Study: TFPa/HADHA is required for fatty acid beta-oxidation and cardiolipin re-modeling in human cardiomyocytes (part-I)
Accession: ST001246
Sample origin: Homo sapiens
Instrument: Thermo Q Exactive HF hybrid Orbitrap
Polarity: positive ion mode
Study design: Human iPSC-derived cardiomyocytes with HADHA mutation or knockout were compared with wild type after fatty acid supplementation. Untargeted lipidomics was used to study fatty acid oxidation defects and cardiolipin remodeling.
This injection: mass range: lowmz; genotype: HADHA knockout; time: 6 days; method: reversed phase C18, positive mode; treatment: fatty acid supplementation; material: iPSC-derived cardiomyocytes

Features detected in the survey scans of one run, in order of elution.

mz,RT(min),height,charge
214.1012,0.03,5.1e5,-
214.1011,0.08,5.2e5,-
163.1327,0.14,2.5e6,-
156.1130,0.23,6.8e5,-
156.1130,0.34,7.2e5,-
125.9862,0.35,2.0e5,-
219.0264,0.37,9.8e5,-
291.0696,0.37,4.2e5,-
233.0631,0.37,3.3e5,-
371.2402,0.37,1.8e5,-
178.0950,0.37,1.8e5,-
258.1098,0.38,8.7e5,-
159.0273,0.38,6.3e5,-
280.0918,0.38,5.0e5,-
216.9225,0.38,4.2e5,-
226.9512,0.39,1.2e6,-
157.1698,0.39,1.2e6,1
229.1545,0.39,1.1e6,1
123.0552,0.39,9.7e5,-
265.1115,0.39,8.4e5,1
185.1146,0.39,6.5e5,-
184.0943,0.39,5.2e5,-
307.0436,0.39,5.1e5,-
140.0681,0.39,4.6e5,-
130.0498,0.39,4.1e5,-
182.0811,0.39,4.1e5,-
185.1647,0.39,3.5e5,-
362.9259,0.39,3.3e5,-
262.1648,0.39,3.2e5,-
430.9132,0.39,3.1e5,-
365.3006,0.39,2.5e5,-
378.8997,0.39,2.5e5,-
158.9639,0.39,2.4e5,-
169.0583,0.39,2.1e5,-
201.0887,0.39,2.1e5,-
241.1543,0.39,2.0e5,-
498.9007,0.39,1.9e5,-
514.8745,0.39,1.8e5,-
294.9387,0.39,1.8e5,-
239.1751,0.40,2.2e6,1
137.0457,0.40,2.0e6,1
156.0419,0.40,1.2e6,-
244.1541,0.40,9.9e5,1
242.9253,0.40,6.2e5,-
200.0682,0.40,6.0e5,-
214.1403,0.40,5.6e5,-
252.0453,0.40,5.4e5,-
147.0763,0.40,4.6e5,-
150.0582,0.40,3.7e5,-
267.1449,0.40,3.6e5,-
176.0656,0.40,3.4e5,-
446.8872,0.40,2.7e5,-
232.1539,0.40,2.7e5,-
199.1804,0.40,2.0e5,-
173.0783,0.40,1.8e6,1
239.1154,0.40,1.7e6,1
151.0964,0.40,1.7e6,-
166.0862,0.40,1.6e6,1
189.0522,0.40,1.6e6,-
175.0015,0.40,1.5e6,1
167.0927,0.40,9.3e5,-
175.1188,0.40,8.5e5,-
275.1420,0.40,7.6e5,-
253.1908,0.40,7.0e5,1
217.1044,0.40,6.6e5,-
223.1414,0.40,6.2e5,1
148.1138,0.40,5.9e5,-
233.0784,0.40,3.4e5,-
205.0970,0.40,3.3e5,-
134.0599,0.40,3.2e5,-
208.1541,0.40,3.1e5,-
188.0705,0.40,2.3e5,-
174.1488,0.40,2.2e5,-
226.0837,0.40,1.8e5,-
195.1226,0.41,2.3e6,1
152.0705,0.41,1.9e6,1
200.1451,0.41,7.4e5,-
168.1229,0.41,4.2e5,-
240.0996,0.41,3.2e5,-
239.1487,0.41,3.2e5,-
199.1487,0.41,1.9e5,-
284.1256,0.42,3.0e5,-
151.0351,0.42,2.9e5,-
242.1146,0.42,2.6e5,-
210.0891,0.43,8.6e5,1
200.0736,0.43,6.3e5,-
144.1746,0.43,4.3e5,-
270.1099,0.43,3.1e5,-
252.0993,0.43,2.4e5,-
265.1908,0.43,2.0e5,-
267.2064,0.43,1.9e5,-
123.0553,0.44,2.5e6,-
217.1908,0.44,2.0e6,1
194.1150,0.44,1.7e6,-
155.1065,0.44,1.0e6,1
335.1057,0.44,1.0e6,-
201.1596,0.44,9.4e5,1
170.1173,0.44,7.2e5,-
217.1543,0.44,7.0e5,1
158.1174,0.44,5.8e5,-
281.2221,0.44,5.5e5,1
184.1331,0.44,5.1e5,-
202.1436,0.44,4.8e5,-
200.1280,0.44,4.6e5,-
157.0834,0.44,4.3e5,-
160.0426,0.44,4.2e5,-
188.1279,0.44,4.1e5,-
279.2064,0.44,3.8e5,-
221.2011,0.44,3.6e5,-
214.1443,0.44,3.6e5,-
291.2275,0.44,3.2e5,-
241.1908,0.44,3.2e5,-
277.2117,0.44,3.1e5,-
142.1226,0.44,3.1e5,-
226.1426,0.44,2.9e5,-
233.1857,0.44,2.8e5,-
183.1016,0.44,2.8e5,-
254.1359,0.44,2.7e5,-
160.1331,0.44,2.7e5,-
180.1022,0.44,2.6e5,-
268.1516,0.44,2.3e5,-
219.1124,0.44,2.1e5,-
138.1276,0.44,2.1e5,-
173.1172,0.44,2.0e5,-
247.2014,0.44,1.9e5,-
357.0878,0.44,1.9e5,-
235.0979,0.44,1.9e5,-
224.1254,0.44,1.8e5,-
156.1382,0.44,1.8e5,-
160.0755,0.45,9.8e5,1
186.1487,0.45,7.9e5,1
183.1491,0.45,4.9e5,-
133.0759,0.45,4.4e5,-
193.1434,0.45,3.4e5,-
293.2221,0.45,3.3e5,-
291.1013,0.45,2.8e5,-
216.1592,0.45,2.4e5,-
137.0961,0.45,2.3e5,-
259.2012,0.45,2.3e5,-
189.1232,0.45,2.0e5,-
231.2064,0.45,1.9e5,-
198.1487,0.45,1.1e6,-
295.2378,0.45,4.2e5,-
243.2065,0.45,2.7e5,-
325.2483,0.45,2.7e5,1
221.1645,0.45,2.2e5,-
182.1539,0.45,2.1e5,-
220.1307,0.45,1.9e5,-
181.1221,0.45,1.9e5,-
242.1749,0.45,1.8e5,-
203.1389,0.46,1.3e6,1
212.1646,0.46,1.0e6,1
230.1749,0.46,6.2e5,-
248.1967,0.46,4.9e5,-
367.1319,0.46,3.6e5,-
225.1208,0.46,3.4e5,-
275.2329,0.46,3.4e5,-
235.2168,0.46,3.1e5,-
165.0480,0.46,2.8e5,-
346.2586,0.46,2.4e5,1
231.1701,0.46,2.4e5,-
309.2533,0.47,9.4e5,1
251.1851,0.47,6.9e5,-
144.9820,0.47,5.8e5,-
386.1895,0.47,5.1e5,-
209.2011,0.47,3.8e5,-
217.1067,0.47,3.8e5,-
200.1643,0.47,3.5e5,-
149.0596,0.48,5.1e5,-
233.0783,0.48,4.7e5,-
216.1953,0.48,3.9e5,-
306.1909,0.48,3.6e5,-
214.1051,0.48,2.6e5,-
232.1540,0.48,2.5e5,-
224.1855,0.48,2.6e6,1
311.1463,0.48,3.8e5,-
259.1471,0.48,3.8e5,-
334.2220,0.48,3.6e5,-
344.2429,0.48,2.1e5,1
252.2167,0.49,2.6e6,1
289.2483,0.49,1.9e6,1
266.1724,0.49,9.0e5,-
131.1066,0.49,6.6e5,-
229.1408,0.49,6.3e5,-
307.2377,0.49,3.9e5,1
366.2250,0.49,3.9e5,1
146.9802,0.49,2.8e5,-
214.1794,0.49,2.2e5,-
376.1752,0.50,2.6e6,1
154.1225,0.50,1.4e6,-
359.1487,0.50,9.0e5,-
384.2739,0.50,2.0e5,-
389.3006,0.51,4.9e5,1
381.1307,0.51,3.5e5,-
323.2689,0.51,3.0e5,-
460.2691,0.51,2.1e5,1
224.1280,0.52,2.1e5,-
420.3064,0.52,1.8e5,-
144.9821,0.52,5.1e5,-
316.2480,0.52,3.5e5,-
